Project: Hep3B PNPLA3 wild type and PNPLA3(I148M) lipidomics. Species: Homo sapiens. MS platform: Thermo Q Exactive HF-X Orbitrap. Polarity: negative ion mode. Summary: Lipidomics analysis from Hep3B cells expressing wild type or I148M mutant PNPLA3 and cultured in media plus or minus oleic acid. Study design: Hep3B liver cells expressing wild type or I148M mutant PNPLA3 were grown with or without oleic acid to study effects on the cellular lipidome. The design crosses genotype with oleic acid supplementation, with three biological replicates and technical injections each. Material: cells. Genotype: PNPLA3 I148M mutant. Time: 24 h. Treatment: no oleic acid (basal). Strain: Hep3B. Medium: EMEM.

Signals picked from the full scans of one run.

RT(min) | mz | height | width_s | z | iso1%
15.40 | 757.623 | 4.2e4 | 16 | - | -
15.40 | 242.995 | 3.9e4 | 28 | - | -
15.41 | 860.590 | 8.3e4 | 26 | - | -
15.41 | 839.619 | 4.6e4 | 23 | - | -
15.41 | 982.538 | 3.9e4 | 10 | - | -
15.43 | 846.564 | 2.1e5 | 6 | 1 | 47
15.43 | 677.545 | 1.8e5 | 75 | 1 | 44
15.43 | 990.710 | 1.8e5 | 6 | 1 | 55
15.43 | 1246.765 | 1.4e5 | 6 | 1 | 65
15.43 | 1132.774 | 4.9e4 | 6 | - | -
15.43 | 1255.771 | 4.6e4 | 8 | 1 | 77
15.43 | 1168.751 | 4.5e4 | 6 | - | -
15.44 | 910.655 | 1.4e5 | 25 | - | -
15.44 | 681.579 | 1.1e5 | 6 | 1 | 47
15.44 | 914.551 | 7.9e4 | 7 | 1 | 48
15.44 | 202.939 | 5.2e4 | 34 | - | -
15.44 | 1314.754 | 5.1e4 | 6 | 1 | 68
15.44 | 206.942 | 3.9e4 | 29 | - | -
15.46 | 808.587 | 3.0e5 | 7 | 1 | 56
15.46 | 1263.830 | 1.9e5 | 6 | 1 | 72
15.46 | 820.609 | 1.2e5 | 16 | 1 | 69
15.46 | 869.610 | 1.1e5 | 14 | - | -
15.46 | 1437.845 | 9.6e4 | 7 | 1 | 76
15.46 | 742.632 | 8.5e4 | 30 | - | -
15.46 | 654.560 | 8.1e4 | 7 | - | -
15.46 | 840.658 | 6.3e4 | 6 | 1 | 79
15.46 | 618.584 | 5.4e4 | 7 | - | -
15.48 | 678.604 | 1.6e5 | 6 | 1 | 49
15.48 | 214.474 | 4.3e4 | 12 | - | -
15.48 | 1323.853 | 3.7e4 | 6 | 1 | 93
15.49 | 1463.335 | 7.1e4 | 5 | 1 | 85
15.49 | 1396.348 | 4.0e4 | 5 | 1 | 112
15.51 | 868.606 | 2.1e5 | 13 | - | -
15.51 | 890.639 | 1.5e5 | 8 | 1 | 70
15.51 | 848.627 | 8.6e4 | 28 | - | -
15.51 | 1401.882 | 7.7e4 | 6 | 1 | 70
15.51 | 730.576 | 6.3e4 | 8 | 1 | 63
15.52 | 304.914 | 9.8e4 | 218 | - | -
15.52 | 1182.773 | 9.4e4 | 7 | 1 | 74
15.54 | 628.544 | 1.9e5 | 6 | 1 | 51
15.54 | 655.564 | 1.7e5 | 6 | 1 | 44
15.54 | 592.567 | 9.0e4 | 7 | 1 | 46
15.54 | 752.551 | 7.0e4 | 6 | 1 | 40
15.54 | 300.975 | 4.6e4 | 11 | - | -
15.54 | 348.954 | 4.6e4 | 28 | - | -
15.54 | 790.598 | 4.1e4 | 24 | - | -
15.54 | 1379.879 | 3.9e4 | 4 | 1 | 61
15.55 | 1425.884 | 1.8e5 | 7 | 1 | 70
15.55 | 212.911 | 1.5e5 | 46 | - | -
15.55 | 372.902 | 3.8e4 | 67 | - | -
15.57 | 720.590 | 4.0e4 | 6 | - | -
15.58 | 1192.794 | 2.7e5 | 6 | 1 | 68
15.58 | 911.654 | 1.4e5 | 26 | 1 | 46
15.58 | 1044.857 | 4.7e4 | 28 | - | -
15.60 | 816.613 | 9.1e4 | 29 | - | -
15.60 | 275.076 | 5.4e4 | 29 | - | -
15.62 | 1052.694 | 1.2e5 | 6 | 1 | 77
15.62 | 827.600 | 6.0e4 | 7 | - | -
15.62 | 227.982 | 4.4e4 | 27 | - | -
15.62 | 212.965 | 3.9e4 | 31 | - | -
15.63 | 1154.778 | 2.3e5 | 6 | 1 | 74
15.63 | 769.624 | 1.9e5 | 6 | 1 | 52
15.63 | 1016.727 | 1.8e5 | 6 | 1 | 55
15.63 | 872.618 | 1.4e5 | 7 | 1 | 65
15.63 | 326.188 | 4.2e4 | 48 | - | -
15.63 | 588.898 | 3.5e4 | 21 | - | -
15.65 | 644.599 | 2.9e5 | 6 | 1 | 45
15.65 | 731.622 | 1.3e5 | 82 | 1 | 26
15.65 | 203.060 | 9.2e4 | 207 | - | -
15.65 | 890.695 | 8.4e4 | 5 | 1 | 63
15.65 | 704.595 | 3.9e4 | 5 | - | -
15.66 | 720.577 | 3.0e5 | 5 | 1 | 58
15.66 | 652.589 | 1.9e5 | 6 | 1 | 59
15.66 | 764.603 | 1.8e5 | 9 | 1 | 44
15.66 | 808.667 | 1.7e5 | 6 | 1 | 55
15.66 | 810.601 | 1.4e5 | 7 | - | -
15.66 | 866.630 | 1.2e5 | 16 | 1 | 56
15.66 | 871.662 | 8.7e4 | 5 | - | -
15.66 | 990.646 | 5.4e4 | 5 | - | -
15.66 | 743.635 | 4.9e4 | 21 | - | -
15.66 | 303.913 | 3.7e4 | 7 | - | -
15.66 | 367.907 | 3.6e4 | 26 | - | -
15.68 | 696.615 | 9.9e4 | 8 | - | -
15.69 | 754.577 | 8.0e4 | 10 | 1 | 46
15.69 | 703.591 | 6.8e4 | 15 | - | -
15.71 | 761.640 | 1.8e5 | 10 | 1 | 41
15.71 | 892.645 | 1.6e5 | 19 | 1 | 52
15.71 | 1063.645 | 5.3e4 | 13 | - | -
15.71 | 230.986 | 4.4e4 | 51 | - | -
15.72 | 777.635 | 2.6e5 | 54 | 1 | 48
15.72 | 1061.638 | 2.1e5 | 17 | - | -
15.72 | 796.587 | 1.8e5 | 8 | - | -
15.72 | 942.645 | 7.4e4 | 17 | - | -
15.72 | 943.712 | 6.8e4 | 13 | 1 | 60
15.72 | 1009.624 | 6.2e4 | 13 | - | -
15.72 | 841.625 | 6.0e4 | 16 | 1 | 76
15.72 | 1077.610 | 5.2e4 | 9 | 1 | 84
15.72 | 852.576 | 4.7e4 | 10 | - | -
15.72 | 1265.601 | 3.6e4 | 11 | - | -
15.72 | 685.588 | 3.6e4 | 7 | - | -
15.74 | 693.652 | 1.9e5 | 11 | 1 | 43
15.74 | 1670.354 | 1.3e5 | 9 | 1 | 104
15.74 | 1129.625 | 1.1e5 | 14 | 1 | 67
15.74 | 971.656 | 7.7e4 | 16 | - | -
15.74 | 674.485 | 5.7e4 | 43 | - | -
15.74 | 214.419 | 4.9e4 | 12 | - | -
15.74 | 582.530 | 4.5e4 | 36 | - | -
15.74 | 239.129 | 4.3e4 | 12 | - | -
15.74 | 567.537 | 3.6e4 | 14 | - | -
15.75 | 1055.621 | 1.4e5 | 14 | - | -
15.75 | 792.614 | 1.3e5 | 20 | - | -
15.75 | 874.667 | 1.2e5 | 13 | 1 | 52
15.75 | 649.514 | 1.0e5 | 75 | - | -
15.75 | 710.650 | 9.3e4 | 23 | - | -
15.75 | 849.647 | 6.5e4 | 9 | - | -
15.75 | 314.112 | 6.4e4 | 33 | - | -
15.75 | 1191.595 | 6.3e4 | 16 | 1 | 84
15.75 | 462.323 | 4.5e4 | 36 | - | -
15.75 | 225.113 | 4.4e4 | 10 | - | -
15.75 | 790.558 | 4.2e4 | 26 | - | -
15.75 | 859.732 | 4.2e4 | 7 | - | -
15.75 | 753.577 | 3.9e4 | 12 | - | -
15.77 | 1062.641 | 1.4e5 | 10 | - | -
15.77 | 909.690 | 7.7e4 | 19 | - | -
15.77 | 983.840 | 7.5e4 | 7 | 1 | 79
15.77 | 848.652 | 7.4e4 | 11 | - | -
15.77 | 1051.827 | 6.8e4 | 7 | 1 | 65
15.77 | 1007.898 | 6.7e4 | 33 | 1 | 57
15.77 | 857.201 | 6.0e4 | 5 | - | -
15.77 | 960.672 | 4.8e4 | 8 | - | -
15.77 | 1738.340 | 4.6e4 | 9 | - | -
15.77 | 716.617 | 3.7e4 | 7 | - | -
15.78 | 987.634 | 2.3e5 | 13 | 1 | 60
15.78 | 857.751 | 1.0e5 | 11 | - | -
15.78 | 1123.608 | 9.5e4 | 10 | 1 | 52
15.78 | 870.667 | 9.0e4 | 8 | - | -
15.78 | 1197.612 | 6.8e4 | 17 | - | -
15.78 | 972.658 | 6.2e4 | 13 | 1 | 65
15.78 | 1137.734 | 4.3e4 | 23 | - | -
15.78 | 791.612 | 4.1e4 | 34 | - | -
15.80 | 840.575 | 2.3e5 | 7 | 1 | 53
15.80 | 1103.733 | 1.3e5 | 4 | 1 | 63
15.80 | 1056.625 | 7.2e4 | 12 | - | -
15.80 | 850.405 | 6.0e4 | 12 | - | -
15.80 | 1039.644 | 5.7e4 | 14 | - | -
15.80 | 648.470 | 4.9e4 | 29 | - | -
15.80 | 1259.582 | 4.8e4 | 13 | - | -
15.80 | 650.518 | 4.8e4 | 58 | - | -
15.80 | 409.311 | 3.5e4 | 24 | - | -
15.81 | 847.648 | 1.2e5 | 16 | - | -
15.81 | 1477.877 | 1.2e5 | 5 | 1 | 73
15.81 | 743.596 | 1.0e5 | 34 | - | -
15.81 | 1163.752 | 9.4e4 | 18 | - | -
15.81 | 1353.860 | 8.6e4 | 7 | 1 | 67
15.81 | 611.562 | 5.3e4 | 11 | - | -
15.81 | 674.610 | 5.1e4 | 4 | - | -
15.81 | 1107.630 | 4.0e4 | 8 | - | -
15.81 | 910.696 | 4.0e4 | 8 | - | -
15.82 | 1234.765 | 1.8e5 | 6 | 1 | 70
15.82 | 738.587 | 1.6e5 | 6 | 1 | 53
15.82 | 691.567 | 1.4e5 | 8 | 1 | 56
15.82 | 670.599 | 1.3e5 | 5 | 1 | 41
15.82 | 482.466 | 1.2e5 | 70 | 1 | 24
15.82 | 778.563 | 1.1e5 | 13 | 1 | 55
15.82 | 473.282 | 1.1e5 | 34 | 1 | 43
15.82 | 214.473 | 1.0e5 | 32 | - | -
15.82 | 1129.747 | 9.7e4 | 9 | 1 | 100
15.82 | 367.264 | 7.9e4 | 6 | - | -
15.82 | 1467.854 | 7.7e4 | 5 | 1 | 75
15.82 | 221.154 | 7.5e4 | 13 | - | -
15.82 | 857.230 | 4.6e4 | 9 | - | -
15.82 | 500.439 | 4.4e4 | 35 | - | -
15.82 | 834.529 | 3.9e4 | 24 | - | -
15.82 | 214.424 | 3.6e4 | 16 | - | -
15.84 | 746.571 | 2.9e5 | 7 | 1 | 54
15.84 | 618.583 | 2.8e5 | 5 | 1 | 37
15.84 | 681.579 | 2.2e5 | 6 | 1 | 42
15.84 | 654.560 | 2.1e5 | 5 | 1 | 41
15.84 | 481.332 | 1.3e5 | 21 | - | -
15.84 | 941.638 | 1.1e5 | 12 | - | -
15.84 | 1097.860 | 6.5e4 | 71 | - | -
15.84 | 1120.775 | 5.9e4 | 7 | 1 | 94
15.84 | 1363.885 | 5.2e4 | 5 | - | -
15.84 | 814.562 | 4.9e4 | 11 | - | -
15.84 | 297.243 | 4.6e4 | 12 | - | -
15.84 | 1198.618 | 4.4e4 | 10 | - | -
15.84 | 215.092 | 4.3e4 | 28 | - | -
15.84 | 977.677 | 4.0e4 | 14 | - | -
15.85 | 818.630 | 1.7e5 | 8 | 1 | 60
15.85 | 1189.766 | 1.4e5 | 25 | 1 | 76
15.85 | 737.579 | 6.6e4 | 15 | - | -
15.85 | 713.538 | 4.6e4 | 24 | - | -
15.87 | 1198.805 | 1.9e5 | 6 | 1 | 79
15.87 | 845.649 | 6.0e4 | 5 | - | -
15.87 | 681.613 | 3.6e4 | 12 | - | -
15.89 | 782.653 | 2.1e5 | 6 | 1 | 47
15.89 | 647.466 | 8.1e4 | 116 | - | -
15.89 | 964.632 | 5.4e4 | 5 | - | -
15.89 | 472.082 | 3.8e4 | 58 | - | -
15.90 | 1290.791 | 6.7e4 | 5 | - | -
15.90 | 482.336 | 4.7e4 | 33 | - | -
15.91 | 870.622 | 2.6e5 | 16 | 1 | 60
15.91 | 315.254 | 5.5e4 | 22 | - | -
15.91 | 541.483 | 3.6e4 | 17 | - | -
15.93 | 1164.754 | 6.4e4 | 35 | 1 | 45
15.94 | 916.604 | 6.9e4 | 7 | - | -
15.94 | 727.648 | 6.8e4 | 38 | - | -
15.94 | 1076.888 | 6.4e4 | 35 | - | -
15.94 | 236.105 | 6.0e4 | 35 | - | -
15.94 | 779.640 | 4.2e4 | 5 | - | -
15.94 | 900.599 | 4.1e4 | 11 | - | -
15.94 | 917.695 | 3.7e4 | 14 | - | -
15.96 | 775.595 | 1.0e5 | 6 | - | -
15.96 | 908.563 | 6.6e4 | 7 | 1 | 53
15.96 | 658.478 | 4.9e4 | 38 | - | -
15.96 | 826.636 | 4.5e4 | 16 | - | -
15.96 | 810.601 | 4.3e4 | 5 | - | -
15.97 | 969.641 | 7.0e4 | 10 | - | -
15.97 | 748.617 | 6.1e4 | 58 | - | -
15.97 | 889.618 | 5.8e4 | 11 | - | -
15.97 | 1171.597 | 4.2e4 | 23 | - | -
15.97 | 267.010 | 4.0e4 | 62 | - | -
15.99 | 883.692 | 1.7e5 | 26 | 1 | 69
15.99 | 831.753 | 8.1e4 | 10 | - | -
15.99 | 915.625 | 7.6e4 | 17 | 1 | 61
15.99 | 780.593 | 7.4e4 | 5 | - | -
15.99 | 1029.606 | 6.7e4 | 20 | 1 | 85
15.99 | 832.104 | 4.3e4 | 12 | - | -
16.00 | 894.661 | 9.7e4 | 18 | - | -
16.00 | 821.631 | 8.7e4 | 14 | 1 | 41
16.00 | 708.577 | 8.6e4 | 11 | 1 | 36
16.00 | 874.632 | 7.2e4 | 6 | 1 | 74
16.00 | 629.443 | 5.8e4 | 40 | - | -
16.00 | 1644.335 | 4.9e4 | 12 | 1 | 112
16.00 | 742.576 | 4.2e4 | 11 | - | -
16.02 | 967.635 | 2.7e5 | 19 | 1 | 62
16.02 | 868.645 | 1.7e5 | 15 | 1 | 60
16.02 | 918.623 | 1.4e5 | 11 | 1 | 58
16.02 | 1035.623 | 1.4e5 | 19 | 1 | 49
16.02 | 961.619 | 1.1e5 | 13 | 1 | 58
16.02 | 640.589 | 1.0e5 | 7 | 1 | 32
16.02 | 1103.610 | 8.2e4 | 11 | 1 | 45
16.02 | 945.639 | 6.6e4 | 18 | 1 | 57
16.02 | 983.616 | 6.0e4 | 22 | 1 | 89
16.02 | 824.714 | 4.9e4 | 14 | - | -
16.02 | 1618.320 | 4.2e4 | 5 | 1 | 149
16.02 | 838.696 | 4.0e4 | 6 | - | -
16.03 | 778.620 | 1.4e5 | 4 | - | -
16.03 | 710.628 | 1.3e5 | 4 | - | -
16.03 | 835.672 | 6.5e4 | 12 | - | -
16.03 | 1097.592 | 6.0e4 | 18 | - | -
16.03 | 715.616 | 5.5e4 | 19 | - | -
16.03 | 954.643 | 4.1e4 | 25 | - | -
16.05 | 862.645 | 2.0e5 | 28 | - | -
16.05 | 895.664 | 6.3e4 | 13 | - | -
16.05 | 848.653 | 5.1e4 | 7 | - | -
16.05 | 716.617 | 4.2e4 | 18 | - | -
16.05 | 753.576 | 3.9e4 | 11 | - | -
16.06 | 769.571 | 1.6e5 | 72 | - | -
16.06 | 866.590 | 1.2e5 | 26 | 1 | 66
16.06 | 861.596 | 4.4e4 | 29 | - | -
16.08 | 1095.854 | 2.5e5 | 49 | - | -
16.08 | 795.589 | 6.6e4 | 23 | - | -
16.08 | 1055.731 | 4.2e4 | 15 | - | -
16.08 | 659.455 | 4.0e4 | 19 | - | -
16.09 | 1337.865 | 1.9e5 | 10 | 1 | 81
16.09 | 811.581 | 1.2e5 | 48 | - | -
16.09 | 795.636 | 1.1e5 | 47 | - | -
16.09 | 760.609 | 9.3e4 | 4 | - | -
16.09 | 632.599 | 9.1e4 | 4 | - | -
16.09 | 1519.845 | 8.8e4 | 5 | 1 | 69
16.09 | 668.577 | 8.8e4 | 5 | 1 | 43
16.09 | 1373.844 | 8.3e4 | 7 | 1 | 68
16.09 | 221.878 | 6.7e4 | 35 | - | -
16.09 | 692.620 | 6.6e4 | 7 | - | -
16.09 | 1004.726 | 5.6e4 | 11 | - | -
16.09 | 223.028 | 5.0e4 | 9 | - | -
16.09 | 686.509 | 4.8e4 | 14 | - | -
16.09 | 1467.832 | 4.7e4 | 6 | 1 | 97
16.09 | 912.594 | 4.6e4 | 17 | 1 | 83
16.09 | 645.447 | 4.5e4 | 23 | - | -
16.09 | 530.310 | 4.2e4 | 22 | - | -
16.09 | 654.578 | 3.9e4 | 7 | - | -
16.09 | 1400.862 | 3.6e4 | 4 | - | -
16.11 | 1471.365 | 9.6e4 | 5 | 1 | 81
16.11 | 407.169 | 9.3e4 | 14 | 1 | 32
16.11 | 937.675 | 7.4e4 | 19 | - | -
16.11 | 695.595 | 7.3e4 | 7 | - | -
16.11 | 1469.365 | 5.3e4 | 5 | 1 | 120
16.11 | 556.502 | 4.9e4 | 18 | - | -
16.11 | 934.578 | 4.5e4 | 30 | - | -
16.12 | 1075.885 | 6.5e4 | 32 | - | -
16.12 | 595.325 | 6.4e4 | 35 | - | -
16.12 | 1537.349 | 5.8e4 | 4 | 1 | 122
16.12 | 662.609 | 4.8e4 | 6 | - | -
16.12 | 902.610 | 4.8e4 | 22 | - | -
16.12 | 297.162 | 4.1e4 | 24 | - | -
16.13 | 776.603 | 1.8e5 | 6 | 1 | 35
16.13 | 792.587 | 1.6e5 | 7 | 1 | 42
16.13 | 1150.782 | 1.1e5 | 5 | 1 | 67
16.13 | 778.639 | 9.5e4 | 23 | - | -
16.13 | 708.615 | 8.8e4 | 5 | 1 | 42
16.13 | 812.585 | 7.2e4 | 13 | - | -
16.13 | 829.591 | 5.3e4 | 17 | - | -
16.13 | 808.666 | 4.2e4 | 4 | - | -
16.13 | 245.983 | 3.7e4 | 21 | - | -
16.15 | 890.589 | 2.7e5 | 6 | 1 | 42
16.15 | 922.661 | 2.2e5 | 6 | 1 | 55
16.15 | 1096.857 | 1.7e5 | 51 | - | -
16.15 | 928.627 | 9.5e4 | 26 | 1 | 55
16.15 | 831.589 | 6.6e4 | 13 | - | -
16.15 | 958.576 | 6.5e4 | 5 | - | -
16.15 | 1332.761 | 5.6e4 | 4 | 1 | 51
16.15 | 844.647 | 5.0e4 | 16 | 1 | 72
16.15 | 863.647 | 4.9e4 | 26 | - | -
16.15 | 952.560 | 4.6e4 | 4 | - | -
16.16 | 1264.775 | 1.8e5 | 6 | 1 | 62
16.16 | 936.671 | 1.3e5 | 18 | - | -
16.16 | 744.598 | 6.2e4 | 41 | - | -
16.16 | 525.489 | 3.7e4 | 37 | - | -
16.18 | 848.616 | 2.5e5 | 8 | 1 | 50
16.18 | 1274.796 | 2.3e5 | 5 | 1 | 67
16.18 | 1160.805 | 6.8e4 | 5 | 1 | 86
16.18 | 300.920 | 3.7e4 | 6 | - | -
16.19 | 764.603 | 2.9e5 | 6 | 1 | 46
16.19 | 752.602 | 9.8e4 | 7 | 1 | 38
16.19 | 1510.934 | 7.7e4 | 5 | 1 | 86
16.19 | 684.615 | 6.3e4 | 6 | - | -
16.21 | 696.615 | 1.4e5 | 6 | 1 | 44
16.21 | 1017.837 | 4.7e4 | 29 | - | -
16.22 | 836.629 | 6.8e4 | 25 | - | -
16.24 | 566.561 | 3.7e4 | 7 | - | -
16.24 | 1307.857 | 3.6e4 | 6 | 1 | 69
16.27 | 640.589 | 6.7e4 | 7 | 1 | 38
16.27 | 1168.793 | 4.4e4 | 5 | - | -
16.28 | 868.689 | 1.5e5 | 5 | 1 | 41
16.28 | 708.578 | 6.1e4 | 6 | - | -
16.28 | 669.580 | 4.6e4 | 8 | - | -
16.30 | 894.620 | 1.3e5 | 11 | 1 | 54
16.30 | 704.621 | 1.1e5 | 7 | 1 | 66
16.30 | 830.674 | 8.2e4 | 5 | - | -
16.30 | 642.560 | 5.5e4 | 8 | 1 | 48
16.30 | 799.667 | 5.3e4 | 10 | - | -
16.30 | 750.586 | 4.0e4 | 12 | - | -
16.31 | 927.673 | 1.3e5 | 19 | 1 | 42
16.31 | 777.548 | 5.3e4 | 16 | - | -
16.31 | 920.638 | 4.1e4 | 12 | - | -
16.31 | 606.583 | 3.8e4 | 8 | - | -
16.33 | 800.611 | 9.9e4 | 9 | 1 | 19
16.33 | 710.631 | 6.8e4 | 4 | - | -
16.33 | 1055.621 | 4.9e4 | 19 | - | -
16.33 | 874.665 | 3.6e4 | 13 | - | -
16.33 | 941.638 | 3.6e4 | 11 | - | -
16.34 | 1034.737 | 2.5e5 | 6 | 1 | 52
16.34 | 797.655 | 2.1e5 | 13 | 1 | 52
16.34 | 994.654 | 1.1e5 | 19 | 1 | 47
16.34 | 1129.626 | 5.9e4 | 9 | 1 | 56
16.34 | 779.622 | 4.1e4 | 4 | - | -
16.34 | 848.653 | 4.0e4 | 11 | - | -
16.34 | 847.651 | 3.8e4 | 11 | - | -
16.36 | 1061.638 | 9.6e4 | 12 | - | -
16.36 | 666.604 | 8.2e4 | 5 | - | -
16.36 | 734.592 | 6.8e4 | 9 | - | -
16.36 | 295.228 | 3.9e4 | 32 | - | -
16.39 | 983.840 | 1.5e5 | 7 | 1 | 62
16.39 | 850.634 | 7.6e4 | 7 | 1 | 52
16.40 | 1221.820 | 1.2e5 | 8 | 1 | 78
16.40 | 1175.816 | 4.8e4 | 7 | 1 | 64
16.41 | 1170.765 | 2.3e5 | 6 | 1 | 66
16.41 | 1051.828 | 1.2e5 | 8 | 1 | 81
16.41 | 1332.737 | 7.4e4 | 6 | 1 | 92
16.41 | 294.179 | 6.2e4 | 12 | - | -
16.41 | 1452.741 | 5.6e4 | 4 | - | -
16.41 | 783.614 | 3.8e4 | 10 | - | -
16.41 | 1994.466 | 3.6e4 | 9 | - | -
16.43 | 1197.785 | 1.4e5 | 5 | 1 | 39
16.43 | 812.620 | 1.1e5 | 9 | - | -
16.43 | 1264.754 | 1.1e5 | 6 | 1 | 82
16.43 | 1384.755 | 1.1e5 | 7 | 1 | 74
16.43 | 657.475 | 9.4e4 | 62 | - | -
16.43 | 1310.750 | 7.1e4 | 5 | 1 | 87
16.43 | 539.505 | 6.2e4 | 115 | - | -
16.43 | 214.469 | 5.9e4 | 9 | - | -
16.43 | 1378.739 | 5.1e4 | 4 | - | -
16.43 | 1468.714 | 4.7e4 | 4 | - | -
16.43 | 513.451 | 4.5e4 | 19 | - | -
16.43 | 643.459 | 4.3e4 | 6 | - | -
16.43 | 1266.833 | 3.9e4 | 5 | - | -
16.43 | 829.588 | 3.7e4 | 18 | - | -
16.43 | 1044.757 | 3.7e4 | 9 | 1 | 66
16.44 | 1238.751 | 4.9e4 | 5 | 1 | 86
16.46 | 760.609 | 1.4e5 | 5 | 1 | 49
16.46 | 831.612 | 1.1e5 | 7 | - | -
16.46 | 1494.941 | 8.8e4 | 6 | 1 | 85
16.47 | 910.659 | 2.1e5 | 8 | 1 | 55
16.47 | 692.620 | 1.7e5 | 5 | - | -
16.47 | 1206.808 | 6.1e4 | 10 | 1 | 69
16.49 | 753.532 | 5.4e4 | 6 | - | -
16.49 | 695.596 | 5.1e4 | 5 | - | -
16.49 | 1385.887 | 4.9e4 | 7 | 1 | 92
